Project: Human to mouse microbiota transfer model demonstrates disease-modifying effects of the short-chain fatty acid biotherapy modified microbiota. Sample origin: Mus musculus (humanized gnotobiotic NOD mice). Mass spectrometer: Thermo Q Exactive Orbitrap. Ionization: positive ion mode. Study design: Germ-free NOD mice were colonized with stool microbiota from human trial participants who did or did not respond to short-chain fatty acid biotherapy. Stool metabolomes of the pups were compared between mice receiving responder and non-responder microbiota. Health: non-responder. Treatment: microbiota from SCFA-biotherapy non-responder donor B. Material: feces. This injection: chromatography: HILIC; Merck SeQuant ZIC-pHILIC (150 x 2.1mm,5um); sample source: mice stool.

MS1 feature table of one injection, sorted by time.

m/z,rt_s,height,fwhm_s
189.1241,812,1.7e6,22
318.1309,813,2.6e6,72
275.1607,813,1.7e6,22
211.0586,813,1.5e6,11
400.5750,813,1.4e6,16
397.2449,813,1.1e6,17
358.1625,813,1.0e6,8
357.1659,814,1.9e6,11
217.0692,814,1.2e6,19
324.1877,814,1.1e6,30
433.1826,815,1.1e6,12
95.0603,815,1.1e6,9
304.1510,816,5.4e6,16
407.1663,816,3.0e6,26
303.2037,816,1.1e6,16
364.1991,817,2.4e6,16
331.6506,817,2.3e6,15
325.1756,817,1.9e6,17
283.1231,817,1.7e6,16
565.2351,817,1.2e6,20
327.1512,818,1.5e6,59
252.1445,818,9.9e5,16
303.1190,820,4.8e6,26
118.0865,820,3.3e6,18
377.1550,820,2.6e6,21
307.1013,820,1.8e6,56
168.1009,820,1.4e6,15
95.0601,820,1.3e6,5
284.1443,821,1.8e6,16
399.1378,821,1.7e6,20
150.0765,821,1.7e6,18
360.2248,821,1.7e6,15
365.1545,821,1.0e6,31
164.0923,821,2.9e6,23
335.1617,821,1.6e6,15
288.1206,821,1.5e6,32
170.0818,821,1.4e6,26
168.0895,821,1.3e6,15
361.2086,821,1.0e6,14
248.1246,823,2.9e6,15
212.0414,823,1.8e6,20
378.1771,824,2.4e6,29
198.0767,824,2.1e6,15
376.1723,824,1.7e6,17
384.2132,824,1.6e6,16
294.1817,824,1.5e6,15
264.0719,825,4.3e6,21
348.0710,825,2.5e6,15
245.1249,825,2.3e6,18
169.0742,825,2.0e6,18
95.0603,825,1.6e6,13
145.1088,825,1.1e6,49
345.1777,825,9.9e5,18
240.0980,826,1.8e6,30
138.0553,826,1.7e6,15
187.1083,827,2.1e6,18
365.1060,827,1.6e6,73
210.0404,827,1.5e6,16
458.1886,827,1.1e6,15
375.1760,828,1.6e6,40
135.0556,828,1.3e6,25
217.1066,828,1.1e6,18
286.0539,829,3.7e6,23
300.1673,829,2.0e6,15
260.1721,829,1.8e6,14
314.1357,829,1.7e6,17
254.1136,829,1.4e6,18
121.0687,829,1.3e6,15
312.1295,829,1.2e6,50
277.1230,830,3.5e6,62
184.0723,830,2.1e6,23
388.1600,830,1.4e6,18
226.0715,831,4.6e6,24
274.1041,831,3.3e6,53
421.1821,831,2.3e6,16
304.1381,831,1.6e6,14
242.1336,831,1.5e6,15
274.1285,831,1.3e6,14
351.2285,831,1.2e6,27
399.1772,831,1.1e6,26
309.1814,831,1.0e6,12
173.0927,832,1.3e6,14
253.1111,833,5.0e6,48
214.0717,833,4.8e6,36
322.1764,833,3.7e6,16
132.1022,833,3.5e6,15
417.1976,834,3.9e6,23
316.1505,834,3.8e6,18
294.1059,834,2.3e6,16
230.1138,834,2.0e6,18
227.1395,834,1.6e6,13
407.1973,834,1.6e6,16
476.2357,834,1.4e6,21
235.1012,834,1.3e6,23
406.1321,834,1.2e6,23
148.0972,835,3.9e6,17
392.1662,835,1.1e6,23
358.1342,835,9.9e5,30
274.1879,836,4.6e6,20
313.1761,836,3.0e6,15
178.1079,836,1.8e6,16
192.0871,837,2.9e6,16
374.1748,837,1.2e6,22
471.1897,837,1.2e6,29
191.1034,838,1.5e6,17
217.6166,838,1.3e6,16
258.1334,839,2.1e6,30
344.1560,839,1.4e6,41
312.1560,839,1.0e6,17
90.0551,840,4.6e6,15
338.1833,840,1.4e6,16
205.0689,840,1.3e6,15
373.1729,841,4.8e6,30
226.0826,841,1.6e6,17
387.1880,841,1.2e6,8
362.1563,841,1.1e6,19
270.1192,841,9.9e5,27
232.1184,842,2.7e6,21
162.1129,842,1.5e6,14
434.2255,842,2.3e6,25
436.1455,842,1.9e6,20
219.6034,842,1.3e6,16
382.1977,842,1.3e6,17
300.1923,842,1.2e6,25
368.1558,843,2.5e6,25
246.1818,844,4.8e6,16
208.6113,844,3.4e6,22
416.2147,844,1.8e6,20
224.0925,844,1.2e6,44
285.6543,844,1.2e6,17
292.1664,844,1.2e6,6
314.1239,845,1.5e6,16
210.0977,845,1.5e6,28
271.1413,845,9.9e5,25
278.0640,846,3.7e6,30
246.1089,846,3.0e6,17
474.1738,846,2.8e6,17
218.1029,846,2.6e6,21
393.1505,846,2.1e6,23
227.0645,846,1.7e6,16
286.1495,846,1.1e6,13
382.1709,847,2.0e6,16
178.0716,847,1.8e6,27
261.1449,847,1.4e6,18
420.1611,848,1.3e6,27
319.1629,848,1.3e6,20
492.2277,848,1.2e6,16
209.0928,849,2.7e6,14
276.1928,849,2.5e6,16
416.1553,849,1.2e6,33
625.8106,849,1.1e6,16
193.0699,849,1.0e6,26
219.1345,850,2.8e6,18
409.1821,850,1.7e6,37
347.1814,850,1.6e6,18
233.0638,850,1.3e6,17
326.1711,850,1.1e6,19
353.1710,851,2.2e6,14
241.1188,851,1.6e6,13
294.1672,851,1.2e6,14
223.0926,852,2.3e6,17
286.0921,852,2.3e6,25
406.2194,852,1.8e6,20
341.1706,852,1.7e6,24
188.0924,852,1.5e6,28
310.1765,852,1.1e6,38
245.1137,853,2.6e6,17
313.1375,853,2.0e6,16
245.0753,853,1.6e6,14
338.1582,853,1.4e6,17
380.1838,853,1.3e6,28
379.1506,853,1.1e6,20
277.1038,853,3.4e6,40
263.1242,853,2.8e6,27
154.0979,853,1.4e6,20
297.1080,853,1.2e6,25
486.1824,853,1.2e6,44
337.1607,854,1.2e6,13
345.2142,854,1.2e6,15
345.1647,854,1.2e6,19
296.1172,855,1.6e6,20
317.0965,855,1.4e6,23
426.1988,856,1.2e6,17
174.0879,858,3.1e6,17
278.1506,858,2.6e6,16
190.1192,858,1.8e6,15
296.1974,858,1.2e6,32
258.2182,858,1.1e6,28
321.1296,858,1.1e6,27
204.5982,858,1.0e6,19
228.0508,859,3.6e6,20
311.1603,859,2.8e6,16
389.1675,859,2.5e6,28
271.1289,859,2.5e6,31
386.1919,859,2.1e6,17
150.0765,859,1.4e6,23
490.2170,859,1.0e6,33
264.0718,860,4.1e6,20
379.1831,860,3.9e6,15
225.1165,860,2.8e6,38
302.1705,860,2.7e6,19
448.1931,860,1.6e6,21
384.2134,861,3.2e6,23
220.0822,861,2.9e6,53
255.0979,861,9.9e5,38
359.1573,862,1.6e6,27
275.1360,862,9.9e5,27
273.1082,863,3.0e6,19
285.1574,863,1.7e6,22
332.1608,863,1.6e6,15
202.0715,863,1.5e6,42
277.0899,863,1.4e6,20
277.1496,863,1.3e6,9
430.1844,863,1.1e6,22
279.1556,864,2.0e6,17
333.1654,864,1.7e6,28
212.0538,864,4.6e6,33
367.1712,864,1.6e6,26
466.2307,864,1.4e6,16
172.0609,865,3.7e6,14
352.1869,865,2.0e6,17
250.0927,865,1.8e6,45
256.0933,866,5.0e6,16
309.1292,866,4.4e6,16
398.2042,866,1.8e6,17
121.0691,866,1.4e6,16
415.1951,867,1.7e6,17
159.0768,868,4.8e6,16
324.1559,868,1.7e6,16
330.1756,868,1.3e6,7
125.0762,869,4.5e6,18
329.1714,869,2.7e6,23
249.1451,869,2.1e6,16
204.1432,869,1.5e6,19
317.1935,869,1.2e6,22
323.1454,869,1.1e6,17
251.1121,870,5.0e6,16
268.1034,870,4.4e6,25
313.1153,870,2.0e6,18
110.0714,871,3.3e6,16
457.2527,871,3.0e6,10
236.1862,871,2.6e6,23
364.1881,871,1.3e6,26
399.1769,871,1.0e6,37
102.0550,872,4.4e6,24
432.1729,872,1.5e6,23
254.1237,872,1.2e6,12
560.7124,872,1.1e6,15
90.0550,873,4.6e6,5
165.0884,873,2.3e6,17
272.1121,873,1.8e6,25
228.0984,873,1.2e6,15
446.1524,874,4.4e6,18
421.1457,874,1.5e6,15
289.1390,874,1.0e6,28
229.1540,874,1.0e6,13
355.1864,874,1.6e6,15
371.1818,874,1.2e6,31
440.2178,874,1.1e6,18
253.1193,875,3.5e6,11
319.1981,875,1.7e6,17
452.1773,876,9.9e5,24
208.0723,877,3.4e6,37
296.0999,877,2.2e6,19
343.1988,877,1.9e6,15
385.1243,877,9.9e5,22
180.0871,878,3.3e6,70
330.1395,878,1.2e6,39
266.0688,878,9.8e5,10
292.1397,879,1.9e6,15
216.0983,879,1.6e6,37
431.1670,879,1.4e6,29
398.1936,879,1.4e6,25
434.1662,879,1.3e6,43
333.1418,879,1.2e6,21
410.1661,880,3.1e6,40
203.1033,880,2.8e6,15
236.1246,880,1.7e6,10
178.1080,880,1.5e6,15
427.1827,881,2.7e6,23
129.0661,882,4.5e6,13
266.1712,882,1.4e6,11
412.1826,882,1.2e6,16
230.1029,883,1.1e6,12
344.1977,884,1.8e6,43
218.1139,884,1.5e6,33
257.1134,884,2.5e6,14
194.1030,884,1.1e6,17
94.0622,885,4.4e6,8
91.0584,885,2.0e6,15
373.1606,885,1.9e6,17
266.1538,885,1.8e6,14
256.0818,886,2.5e6,39
266.1003,886,1.9e6,15
204.1237,886,1.4e6,18
211.1078,886,1.1e6,17
278.1238,887,5.0e6,19
352.1814,887,1.4e6,31
148.0726,887,1.2e6,22
282.1567,887,1.1e6,17
258.1453,887,1.1e6,18
94.0622,888,4.3e6,9
335.1577,888,1.2e6,10
362.1556,888,1.2e6,15
262.1040,888,1.1e6,16
420.1989,888,1.1e6,15
340.1605,888,9.9e5,28
529.2623,889,1.5e6,21
319.1503,889,1.3e6,14
363.1539,889,1.0e6,32
343.1436,890,2.2e6,33
418.2015,890,2.2e6,18
298.1765,890,2.1e6,53
331.1981,890,1.9e6,15
350.1346,890,1.1e6,16
274.1400,891,5.0e6,20
247.0929,891,3.1e6,16
259.1402,891,3.1e6,14
315.1545,891,2.5e6,42
400.2085,891,1.3e6,45
254.1506,891,1.0e6,18
267.0987,892,2.6e6,19
294.1472,892,1.1e6,22
226.0826,893,2.5e6,26
256.1184,893,2.4e6,23
331.1265,893,2.2e6,20
365.2042,894,3.4e6,24
170.0429,894,1.8e6,19
454.2130,894,1.1e6,11
398.1661,894,1.0e6,26
154.0746,895,4.5e6,14
337.1609,895,2.8e6,20
358.2093,895,2.4e6,16
316.1872,895,1.9e6,17
287.1360,895,1.8e6,21
324.1555,895,1.7e6,14
292.0855,895,1.2e6,13
289.1875,895,2.8e6,18
367.2231,895,2.0e6,16
201.0875,895,1.9e6,14
132.1022,895,1.4e6,14
447.2055,895,1.2e6,6
349.2122,895,1.0e6,12
308.0646,896,2.1e6,13
470.1868,896,1.9e6,26
230.0957,896,1.8e6,15
302.1469,896,1.5e6,9
172.1085,896,1.2e6,20
280.1397,897,2.5e6,24
447.1728,897,2.5e6,23
272.0885,897,2.1e6,25
432.2463,897,1.7e6,26
259.0929,897,1.6e6,26
112.0508,897,1.1e6,16
288.0758,898,2.3e6,66
361.1727,898,1.6e6,13
274.0922,898,1.6e6,19
158.0452,898,1.3e6,22
246.0611,898,1.2e6,20
225.1157,899,1.6e6,17
173.0925,899,1.3e6,16
416.2141,899,1.1e6,30
240.1348,900,4.7e6,18
282.1078,900,2.7e6,24
160.1084,900,1.8e6,14
293.1348,900,1.6e6,26
264.0484,900,1.1e6,19
420.1639,900,1.0e6,18
176.0558,901,5.2e6,18
404.1552,901,4.2e6,17
219.0980,901,4.1e6,31
136.0640,901,4.0e6,15
147.0956,901,3.9e6,13
206.0454,901,3.3e6,18
373.1731,901,1.8e6,20
244.1660,901,1.7e6,24
288.1201,901,1.5e6,24
283.1289,901,1.3e6,15
172.0608,902,4.2e6,20
466.2308,902,1.5e6,9
448.2051,902,1.1e6,32
346.1348,903,3.6e6,16
393.1869,903,3.3e6,19
434.2147,903,1.8e6,23
391.1832,903,1.7e6,14
403.1827,903,1.4e6,29
477.2189,903,1.1e6,13
158.0816,903,1.0e6,17
188.0559,904,3.3e6,16
169.0588,904,2.9e6,14
236.1245,904,2.4e6,15
453.2089,904,2.1e6,48
148.0735,904,1.8e6,15
132.0658,904,1.7e6,16
228.0511,904,1.5e6,19
295.1381,904,1.2e6,16
351.0904,904,1.1e6,19
136.5899,904,1.1e6,17
264.1084,905,2.2e6,14
147.0891,905,2.2e6,10
